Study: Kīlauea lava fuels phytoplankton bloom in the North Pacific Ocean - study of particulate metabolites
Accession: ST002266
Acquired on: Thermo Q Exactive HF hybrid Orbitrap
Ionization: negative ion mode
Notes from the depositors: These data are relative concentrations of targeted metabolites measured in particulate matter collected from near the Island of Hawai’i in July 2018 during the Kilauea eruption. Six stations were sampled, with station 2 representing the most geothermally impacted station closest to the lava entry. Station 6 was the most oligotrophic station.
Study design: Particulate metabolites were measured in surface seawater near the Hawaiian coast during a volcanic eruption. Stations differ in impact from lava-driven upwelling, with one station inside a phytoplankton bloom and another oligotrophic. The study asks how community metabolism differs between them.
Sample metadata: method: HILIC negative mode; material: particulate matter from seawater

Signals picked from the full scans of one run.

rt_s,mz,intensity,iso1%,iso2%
1062,68.013,1.8e5,-,-
1062,81.045,1.0e5,-,-
1062,256.237,6.4e4,-,-
1063,60.957,1.9e5,-,-
1063,199.170,7.5e4,-,-
1063,354.883,7.2e4,-,-
1064,61.009,8.9e4,-,-
1064,306.898,8.1e4,-,-
1065,60.974,1.1e5,-,-
1067,61.036,1.5e5,-,-
1067,60.947,1.4e5,-,-
1067,129.091,1.1e5,-,-
1067,560.877,8.7e4,-,-
1067,89.023,7.8e4,-,-
1068,250.923,9.8e4,-,-
1069,60.957,2.3e5,-,-
1069,237.125,1.2e5,-,-
1069,87.008,7.6e4,-,-
1070,227.737,1.4e5,-,-
1070,61.009,1.0e5,-,-
1070,228.070,1.0e5,-,-
1071,148.112,6.8e4,-,-
1072,61.003,1.9e5,-,-
1073,132.056,2.0e5,-,-
1073,145.051,1.7e5,-,-
1073,92.024,1.4e5,-,-
1074,192.972,2.2e5,-,-
1074,125.899,2.1e5,-,-
1074,118.926,8.7e4,-,-
1074,91.021,2.1e5,-,-
1074,60.974,1.3e5,-,-
1074,134.960,9.3e4,-,-
1074,224.878,6.6e4,-,-
1074,312.897,5.8e4,-,-
1075,138.019,9.0e4,-,-
1076,173.104,2.6e5,-,-
1076,165.019,7.8e4,-,-
1076,256.237,6.6e4,-,-
1076,251.423,6.6e4,-,-
1077,162.976,9.8e4,-,-
1077,60.978,9.2e4,-,-
1077,129.055,5.9e4,-,-
1078,234.947,9.7e4,-,-
1078,240.871,6.3e4,-,-
1079,96.976,8.7e4,-,-
1080,131.082,1.2e5,-,-
1080,112.985,9.6e4,-,-
1080,157.012,7.5e4,-,-
1080,135.982,7.1e4,-,-
1080,87.008,6.3e4,-,-
1080,251.922,6.2e4,-,-
1081,96.969,1.4e5,-,-
1082,227.734,9.4e4,-,-
1082,211.282,6.4e4,-,-
1084,61.027,1.9e5,-,-
1084,60.967,1.4e5,-,-
1085,60.976,1.1e5,-,-
1085,156.942,7.7e4,-,-
1086,140.965,9.7e4,-,-
1086,560.877,9.3e4,-,-
1089,118.040,6.5e4,-,-
1091,228.927,8.5e4,-,-
1091,263.912,8.3e4,-,-
1092,109.040,3.0e5,-,-
1092,61.998,1.2e5,-,-
1092,250.923,9.9e4,-,-
1092,161.979,7.1e4,-,-
1093,61.006,1.0e5,-,-
1094,134.960,8.7e4,-,-
1094,212.834,6.5e4,-,-
1095,61.009,1.0e5,-,-
1095,240.871,9.2e4,-,-
1095,117.018,6.3e4,-,-
1096,127.896,9.4e4,-,-
1097,133.017,6.9e4,-,-
1097,138.914,6.0e4,-,-
1098,364.871,6.5e4,-,-
1098,270.066,9.3e4,-,-
1098,89.023,8.7e4,-,-
1099,310.898,6.8e4,-,-
1101,218.970,7.4e4,-,-
1101,103.039,5.6e4,-,-
1102,61.027,2.1e5,-,-
1104,211.282,8.3e4,-,-
1104,234.948,5.3e4,-,-
1105,228.070,1.3e5,-,-
1105,60.980,1.3e5,-,-
1106,136.051,1.2e5,-,-
1106,129.055,8.8e4,-,-
1106,270.066,8.5e4,-,-
1106,363.871,6.4e4,-,-
1108,60.974,1.2e5,-,-
1108,214.832,5.6e4,-,-
1109,228.927,9.6e4,-,-
1110,109.040,2.4e5,-,-
1110,91.029,1.9e5,-,-
1110,227.734,1.2e5,-,-
1110,92.024,1.0e5,-,-
1111,61.004,1.5e5,-,-
1111,82.029,1.1e5,-,-
1111,311.897,5.7e4,-,-
1114,61.036,1.8e5,-,-
1115,214.081,2.8e5,-,-
1115,328.906,7.3e4,-,-
1115,89.023,7.3e4,-,-
1116,135.982,7.4e4,-,-
1117,60.967,1.8e5,-,-
1118,334.864,7.3e4,-,-
1119,207.953,1.6e5,-,-
1119,199.170,7.1e4,-,-
1120,172.976,6.8e4,-,-
1122,174.941,1.4e5,-,-
1122,60.974,1.2e5,-,-
1122,139.937,8.6e4,-,-
1122,212.873,6.2e4,-,-
1123,60.957,2.1e5,-,-
1123,134.960,9.2e4,-,-
1123,327.376,6.4e4,-,-
1124,326.876,7.4e4,-,-
1126,60.947,1.8e5,-,-
1127,60.957,1.3e5,-,-
1127,162.976,7.6e4,-,-
1128,60.973,1.2e5,-,-
1129,60.869,3.4e5,-,-
1129,120.056,2.3e5,-,-
1129,105.045,1.9e5,-,-
1129,98.024,1.6e5,-,-
1129,250.923,8.9e4,-,-
1129,218.970,6.2e4,-,-
1130,61.027,1.9e5,-,-
1130,190.918,1.3e5,-,-
1130,263.912,8.6e4,-,-
1131,118.941,1.5e5,-,-
1131,362.871,7.4e4,-,-
1132,78.958,1.2e5,-,-
1133,61.004,1.6e5,-,-
1133,165.019,7.1e4,-,-
1133,87.008,6.9e4,-,-
1134,158.925,2.6e5,-,-
1134,61.027,1.9e5,-,-
1134,249.971,1.1e5,-,-
1134,130.040,9.5e4,-,-
1135,68.013,1.5e5,-,-
1135,60.979,9.9e4,-,-
1135,143.915,8.0e4,-,-
1135,139.937,5.4e4,-,-
1135,560.877,8.3e4,-,-
1135,162.976,8.0e4,-,-
1135,159.067,7.6e4,-,-
1137,65.013,1.3e5,-,-
1137,89.023,7.5e4,-,-
1138,228.927,9.6e4,-,-
1138,163.062,9.2e4,-,-
1139,148.051,1.3e5,-,-
1139,92.024,1.2e5,-,-
1140,61.003,1.6e5,-,-
1142,134.960,8.8e4,-,-
1142,121.051,8.8e4,-,-
1143,218.970,7.0e4,-,-
1143,212.835,6.6e4,-,-
1144,60.869,3.2e5,-,-
1144,227.735,1.4e5,-,-
1144,270.066,9.8e4,-,-
1144,138.019,6.8e4,-,-
1145,125.899,2.3e5,-,-
1145,237.125,1.1e5,-,-
1145,96.976,6.0e4,-,-
1146,61.017,3.2e5,-,-
1146,328.906,6.5e4,-,-
1147,312.897,7.9e4,-,-
1150,121.051,1.7e5,-,-
1150,136.051,1.1e5,-,-
1152,156.000,1.1e5,-,-
1152,61.009,9.5e4,-,-
1152,326.876,8.5e4,-,-
1152,347.883,6.0e4,-,-
1152,156.943,5.7e4,-,-
1153,60.947,1.4e5,-,-
1153,228.927,9.3e4,-,-
1154,60.974,1.3e5,-,-
1156,148.112,7.0e4,-,-
1156,256.236,6.2e4,-,-
1159,138.914,5.8e4,-,-
1160,61.011,9.2e4,-,-
1160,60.869,3.4e5,-,-
1161,136.051,1.2e5,-,-
1162,212.872,5.0e4,-,-
1163,60.974,1.2e5,-,-
1163,138.019,5.7e4,-,-
1164,60.947,1.6e5,-,-
1164,218.970,6.3e4,-,-
1166,91.029,2.4e5,-,-
1166,61.027,2.2e5,-,-
1166,68.013,1.7e5,-,-
1166,122.035,1.6e5,-,-
1166,92.024,1.5e5,-,-
1166,148.051,1.3e5,-,-
1166,82.029,1.3e5,-,-
1166,60.978,1.1e5,-,-
1166,283.637,9.7e4,-,-
1166,159.067,9.1e4,-,-
1166,123.056,8.1e4,-,-
1166,157.051,8.0e4,-,-
1166,214.833,7.0e4,-,-
1167,145.051,1.8e5,-,-
1167,118.040,1.7e5,-,-
1167,121.051,1.6e5,-,-
1167,130.040,1.2e5,-,-
1167,326.876,7.7e4,-,-
1167,117.018,5.6e4,-,-
1168,560.877,1.1e5,-,-
1169,120.056,1.7e5,-,-
1169,134.035,1.2e5,-,-
1169,112.985,7.0e4,-,-
1170,258.911,8.2e4,-,-
1170,237.125,8.0e4,-,-
1170,348.882,6.7e4,-,-
1171,224.878,1.1e5,-,-
1171,362.871,7.8e4,-,-
1172,61.003,1.7e5,-,-
1172,163.062,1.3e5,-,-
1172,105.045,9.4e4,-,-
1172,161.979,7.0e4,-,-
1172,60.967,1.3e5,-,-
1172,129.091,1.0e5,-,-
1172,318.887,8.7e4,-,-
1173,114.935,3.3e5,-,-
1174,228.927,9.6e4,-,-
1175,318.859,1.3e5,-,-
1176,61.009,1.2e5,-,-
1176,135.982,9.0e4,-,-
1176,112.985,6.6e4,-,-
1178,214.081,2.7e5,-,-
1178,140.965,1.1e5,-,-
1178,270.066,7.8e4,-,-
1178,211.282,6.5e4,-,-
1179,60.979,1.2e5,-,-
1179,138.019,8.4e4,-,-
1180,60.947,1.9e5,-,-
1180,87.008,7.7e4,-,-
1181,61.036,1.6e5,-,-
1181,271.901,8.8e4,-,-
1181,263.912,8.3e4,-,-
1182,218.970,1.0e5,-,-
1182,237.125,7.5e4,-,-
1184,227.733,1.2e5,-,-
1184,228.070,9.7e4,-,-
1184,60.980,9.6e4,-,-
1184,212.016,4.7e4,-,-
1184,82.029,1.3e5,-,-
1184,161.979,6.7e4,-,-
1185,363.871,8.2e4,-,-
1185,134.035,7.3e4,-,-
1186,250.923,8.2e4,-,-
1187,60.869,2.9e5,-,-
1187,61.009,9.1e4,-,-
1187,326.876,9.0e4,-,-
1188,60.974,1.1e5,-,-
1188,135.982,6.9e4,-,-
1189,156.942,8.2e4,-,-
1189,251.922,6.4e4,-,-
1190,165.019,6.4e4,-,-
1191,61.027,1.9e5,-,-
1192,263.912,1.1e5,-,-
1192,348.913,5.4e4,-,-
1193,136.051,1.2e5,-,-
1193,258.911,8.9e4,-,-
1193,157.012,7.0e4,-,-
1193,212.835,5.2e4,-,-
1194,145.051,1.8e5,-,-
1194,82.029,1.5e5,-,-
1194,122.035,1.3e5,-,-
1194,199.170,6.8e4,-,-
1195,64.000,8.8e4,-,-
1195,328.906,7.5e4,-,-
1196,214.080,2.3e5,-,-
1196,227.738,8.9e4,-,-
1196,234.947,7.8e4,-,-
1197,249.971,9.9e4,-,-
1198,107.035,2.9e5,-,-
1198,61.027,1.9e5,-,-
1198,104.985,1.7e5,-,-
1198,89.023,7.9e4,-,-
1199,109.040,2.6e5,-,-
1199,103.988,2.0e5,-,-
1200,166.952,6.1e4,-,-
1201,222.930,1.8e5,-,-
1201,214.832,8.0e4,-,-
1201,348.913,5.9e4,-,-
1202,161.979,5.5e4,-,-
1203,256.236,7.0e4,-,-
1204,156.000,1.1e5,-,-
1205,61.115,3.0e5,-,-
1206,60.967,1.4e5,-,-
1207,60.974,1.3e5,-,-
1208,131.035,1.7e5,-,-
1208,120.056,1.0e5,-,-
1208,258.911,7.3e4,-,-
1208,61.004,1.3e5,-,-
1208,250.923,7.8e4,-,-
1208,234.947,7.6e4,-,-
1210,129.055,8.4e4,-,-
1212,184.937,2.0e5,-,-
1212,270.066,1.0e5,-,-
1212,98.024,9.5e4,-,-
1212,87.008,9.2e4,-,-
1213,132.056,3.1e5,-,-
1213,91.029,3.0e5,-,-
1213,145.051,2.4e5,-,-
1213,148.051,1.6e5,-,-
1213,118.040,1.4e5,-,-
1213,60.957,1.3e5,-,-
1213,136.051,1.3e5,-,-
1213,163.062,1.2e5,-,-
1213,134.035,8.3e4,-,-
1214,139.937,8.0e4,-,-
1215,65.013,1.4e5,-,-
1215,92.024,1.2e5,-,-
1215,82.029,1.1e5,-,-
1216,117.018,6.4e4,-,-
1217,60.870,3.2e5,-,-
1217,212.873,5.8e4,-,-
1218,214.081,2.7e5,-,-
1218,61.009,1.8e5,-,-
1218,61.003,1.4e5,-,-
1218,111.019,9.6e4,-,-
1218,138.019,7.9e4,-,-
1219,149.962,1.8e5,-,-
1219,194.906,9.7e4,-,-
1219,161.979,6.7e4,-,-
1220,60.957,2.1e5,-,-
1220,560.876,9.7e4,-,-
1221,107.933,1.6e5,-,-
1221,165.019,6.8e4,-,-
1222,199.170,8.0e4,-,-
1223,327.875,9.1e4,-,-
1223,271.901,8.3e4,-,-
1224,156.000,1.1e5,-,-
1225,250.923,1.2e5,-,-
1225,156.942,7.6e4,-,-
1226,117.018,6.1e4,-,-
1227,68.013,2.4e5,-,-
1227,227.737,1.3e5,-,-
1228,61.036,1.7e5,-,-
1228,328.906,8.1e4,-,-
1228,96.976,6.5e4,-,-
1229,61.005,1.8e5,-,-
1229,81.045,1.1e5,-,-
1230,60.870,3.1e5,-,-
1230,161.979,8.7e4,-,-
1230,390.867,6.6e4,-,-
1230,187.930,5.2e4,-,-
1231,61.027,2.2e5,-,-
1232,214.833,7.0e4,-,-
1233,85.028,5.9e4,-,-
1233,133.017,9.8e4,-,-
1233,212.132,6.1e4,-,-
1233,166.952,4.9e4,-,-
1234,127.896,1.3e5,-,-
1234,218.970,9.9e4,-,-
1235,61.027,2.1e5,-,-
1235,138.914,5.9e4,-,-
1236,228.070,1.1e5,-,-
1237,157.012,8.5e4,-,-
1238,263.912,9.4e4,-,-
1239,346.872,2.2e5,-,-
1239,60.947,2.1e5,-,-
1239,134.960,9.7e4,-,-
1240,94.963,1.6e5,-,-
1240,208.950,1.6e5,-,-
1240,117.040,1.1e5,-,-
1240,193.973,5.0e4,-,-
1242,61.027,2.0e5,-,-
1243,176.956,2.1e5,-,-
1243,82.029,1.2e5,-,-
1243,111.019,9.3e4,-,-
1244,162.976,1.0e5,-,-
1244,328.906,8.1e4,-,-
1244,93.008,6.3e4,-,-
1245,150.959,2.0e5,-,-
1245,89.023,7.1e4,-,-
1246,148.051,1.4e5,-,-
1246,271.901,9.6e4,-,-
1246,256.236,9.0e4,-,-
1247,161.979,7.5e4,-,-
1248,363.372,8.0e4,-,-
1249,194.906,1.1e5,-,-
1249,560.877,9.5e4,-,-
1249,270.066,7.3e4,-,-
1249,87.008,6.7e4,-,-
1250,61.009,1.2e5,-,-
1250,234.947,8.4e4,-,-
1251,121.051,1.8e5,-,-
1251,148.112,6.4e4,-,-
1251,363.871,6.2e4,-,-
1252,114.935,3.4e5,-,-
1252,158.008,2.9e5,-,-
1253,105.935,2.8e5,-,-
1253,165.019,6.5e4,-,-
1255,141.001,1.9e5,-,-
